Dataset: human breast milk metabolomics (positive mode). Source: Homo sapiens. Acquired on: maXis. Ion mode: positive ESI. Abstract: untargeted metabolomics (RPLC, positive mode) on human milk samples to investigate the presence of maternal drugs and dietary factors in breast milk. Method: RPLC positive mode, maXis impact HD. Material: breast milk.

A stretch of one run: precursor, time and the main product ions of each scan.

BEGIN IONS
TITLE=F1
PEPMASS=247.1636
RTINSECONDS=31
83.061 3
107.059 14
124.085 100
125.089 5
148.084 26
149.086 2
165.111 8
189.112 3
END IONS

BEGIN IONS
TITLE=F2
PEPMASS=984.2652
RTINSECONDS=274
86.097 20
110.071 33
114.092 37
129.102 100
142.086 27
159.088 37
170.063 17
186.123 19
187.071 21
187.143 16
201.120 20
215.141 23
257.113 33
260.141 19
300.157 17
301.155 17
317.190 17
328.148 28
355.207 18
447.219 16
475.220 21
735.407 17
END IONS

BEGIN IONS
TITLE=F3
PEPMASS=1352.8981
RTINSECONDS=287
82.961 12
120.082 27
129.102 17
136.075 15
138.055 49
159.093 23
168.066 27
186.078 40
201.125 16
204.086 100
205.096 13
242.154 15
274.092 32
366.139 75
512.192 28
559.985 13
731.261 22
947.814 12
1109.721 14
1185.380 13
1210.071 12
1327.249 20
END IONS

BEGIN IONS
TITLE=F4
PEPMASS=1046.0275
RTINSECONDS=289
96.045 14
120.080 31
125.072 11
126.055 25
129.101 18
136.077 30
138.056 100
139.060 13
144.065 22
159.091 20
168.065 59
186.076 25
187.147 12
204.087 81
205.088 20
274.091 16
292.103 13
366.139 92
382.223 11
493.712 12
683.301 13
977.474 20
END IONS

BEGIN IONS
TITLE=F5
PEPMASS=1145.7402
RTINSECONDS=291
104.053 13
110.074 11
120.082 27
126.055 13
129.098 15
136.078 15
138.056 79
168.065 42
168.088 13
186.078 38
187.075 12
200.138 11
204.087 100
228.133 11
274.093 13
292.101 24
366.139 70
407.160 13
512.192 17
657.244 14
683.300 12
804.792 11
END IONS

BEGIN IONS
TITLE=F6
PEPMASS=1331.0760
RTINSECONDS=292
93.069 11
110.072 11
120.080 19
126.055 18
129.103 13
136.075 13
138.054 63
144.067 18
159.090 12
168.065 26
186.075 17
204.086 100
205.090 19
233.167 10
366.140 36
367.144 9
512.199 18
569.217 21
589.221 11
598.274 10
710.893 9
1187.627 10
END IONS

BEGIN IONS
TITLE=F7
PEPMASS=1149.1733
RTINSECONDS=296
98.065 20
114.078 22
120.080 36
126.053 22
129.102 23
136.082 23
138.056 33
143.117 20
168.066 39
186.075 46
200.142 25
204.086 100
211.149 31
226.120 28
226.151 20
230.144 21
274.105 23
315.166 21
366.142 50
512.198 33
781.142 21
793.419 26
END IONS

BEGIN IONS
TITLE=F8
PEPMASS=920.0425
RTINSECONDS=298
84.046 46
84.084 48
86.098 62
107.051 46
129.101 69
135.001 76
138.051 99
173.088 50
183.147 100
184.154 66
211.143 79
212.102 55
226.121 95
233.130 58
233.161 54
235.109 48
251.106 49
318.141 53
436.253 63
624.372 52
633.309 65
697.360 51
END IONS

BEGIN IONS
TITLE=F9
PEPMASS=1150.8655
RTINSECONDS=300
67.042 15
102.049 15
110.072 21
129.102 26
136.076 29
138.055 28
144.066 16
168.066 39
169.130 19
181.100 20
183.147 20
186.077 30
204.085 100
226.120 27
228.127 17
279.147 15
292.169 16
366.138 30
436.250 23
504.820 15
901.037 17
1060.636 15
END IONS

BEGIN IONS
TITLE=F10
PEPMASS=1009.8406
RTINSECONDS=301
120.079 24
136.078 24
138.055 28
174.052 32
183.147 48
198.122 37
211.141 22
226.117 100
226.157 23
228.131 36
245.127 24
268.165 22
286.169 23
323.175 28
366.138 45
410.232 25
437.223 22
453.243 24
567.295 28
598.306 26
704.362 23
889.539 35
END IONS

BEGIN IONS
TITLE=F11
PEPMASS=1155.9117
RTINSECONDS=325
84.047 17
109.029 18
110.073 15
120.079 26
129.102 22
138.054 80
168.064 51
173.125 14
176.983 19
204.087 100
274.092 23
339.122 17
350.145 24
366.137 46
367.145 16
453.247 15
464.562 14
512.197 30
582.777 15
587.051 15
592.318 16
1030.057 14
END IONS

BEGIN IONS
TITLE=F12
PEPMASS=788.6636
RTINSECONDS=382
111.114 9
112.055 13
119.956 10
123.121 11
124.998 16
184.075 100
184.887 10
185.079 11
228.888 10
267.157 11
387.860 15
430.241 9
434.834 12
467.871 10
513.887 11
541.026 12
551.788 10
583.738 10
596.141 10
603.542 13
614.846 10
695.894 10
END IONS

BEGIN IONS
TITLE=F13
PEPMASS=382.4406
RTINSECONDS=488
96.075 7
105.072 8
121.096 7
124.998 9
134.155 7
139.115 7
145.020 9
158.022 10
158.978 8
184.075 14
184.894 17
187.145 7
196.091 7
201.004 7
212.234 8
214.251 18
231.751 7
236.235 7
264.262 8
316.887 7
322.071 7
382.440 100
END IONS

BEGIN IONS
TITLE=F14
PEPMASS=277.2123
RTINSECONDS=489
50.003 9
115.967 10
119.085 9
121.029 12
124.084 9
137.044 10
137.130 9
140.983 8
146.929 11
149.024 100
150.031 10
167.043 9
173.916 8
178.077 8
191.087 10
198.128 7
210.968 8
219.057 8
222.166 7
232.154 9
232.960 9
261.193 8
END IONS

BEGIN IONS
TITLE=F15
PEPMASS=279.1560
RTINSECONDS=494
105.070 10
111.045 9
117.072 12
131.953 10
133.104 10
146.055 11
149.022 100
150.025 9
155.005 10
161.060 14
167.035 10
178.074 9
191.090 11
192.090 10
193.134 13
199.922 9
201.043 10
205.096 11
205.868 9
207.002 10
217.043 12
233.132 10
END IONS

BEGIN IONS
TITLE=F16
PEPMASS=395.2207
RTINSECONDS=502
116.981 16
130.999 31
140.985 16
141.000 16
144.998 14
156.980 18
157.017 29
158.995 27
167.036 25
170.995 17
173.010 35
174.989 100
176.986 32
177.005 20
184.075 15
185.011 33
189.005 52
191.002 17
199.026 28
203.023 19
264.268 15
313.166 19
END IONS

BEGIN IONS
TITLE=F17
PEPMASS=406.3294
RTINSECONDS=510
87.046 10
89.057 11
124.999 16
138.991 11
139.083 12
145.106 11
156.997 11
161.138 10
166.063 10
184.074 100
196.993 10
223.091 12
230.292 10
264.269 82
265.268 12
298.795 10
325.946 12
359.159 10
360.321 30
362.789 11
387.234 12
406.327 14
END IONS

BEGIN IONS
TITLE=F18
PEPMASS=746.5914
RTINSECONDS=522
100.119 6
115.080 6
124.998 8
140.963 6
178.900 5
184.073 100
185.073 7
209.898 4
262.250 5
263.240 5
267.263 6
286.038 6
296.018 5
317.227 5
421.264 5
603.429 4
603.540 17
604.543 5
605.548 19
606.554 10
611.047 5
746.599 6
END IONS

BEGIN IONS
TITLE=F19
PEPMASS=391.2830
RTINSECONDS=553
82.065 13
85.104 14
119.091 11
121.030 12
124.996 11
135.114 12
145.087 12
149.024 100
150.029 48
162.061 11
163.148 11
167.035 21
184.074 30
184.889 19
216.929 12
217.119 12
251.921 11
264.268 18
265.273 20
305.168 11
340.352 11
345.197 10
END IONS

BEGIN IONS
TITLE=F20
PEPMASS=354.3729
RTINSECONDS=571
81.069 12
83.059 14
88.075 10
90.977 10
95.084 10
105.033 9
106.080 13
119.085 9
122.953 10
172.088 10
172.130 9
172.166 8
223.195 8
230.144 19
231.216 9
275.199 8
284.297 38
285.294 11
297.062 8
310.357 9
340.331 9
354.371 100
END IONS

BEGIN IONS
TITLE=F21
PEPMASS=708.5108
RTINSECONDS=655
247.205 5
291.229 8
439.202 15
440.206 7
495.265 79
495.322 4
496.270 25
497.277 4
551.328 83
552.331 35
553.339 7
554.337 4
607.391 100
608.391 40
608.496 3
609.401 10
610.404 4
662.498 3
663.454 70
664.455 31
665.459 7
708.506 5
END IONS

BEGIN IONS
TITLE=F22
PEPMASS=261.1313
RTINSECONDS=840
91.054 9
93.071 9
112.076 8
118.065 8
123.121 8
129.074 9
133.063 11
133.098 10
136.093 8
149.059 11
151.110 8
161.096 22
164.076 9
164.109 13
189.089 18
205.124 10
206.115 9
219.127 12
220.171 13
258.919 8
259.145 14
261.130 100
END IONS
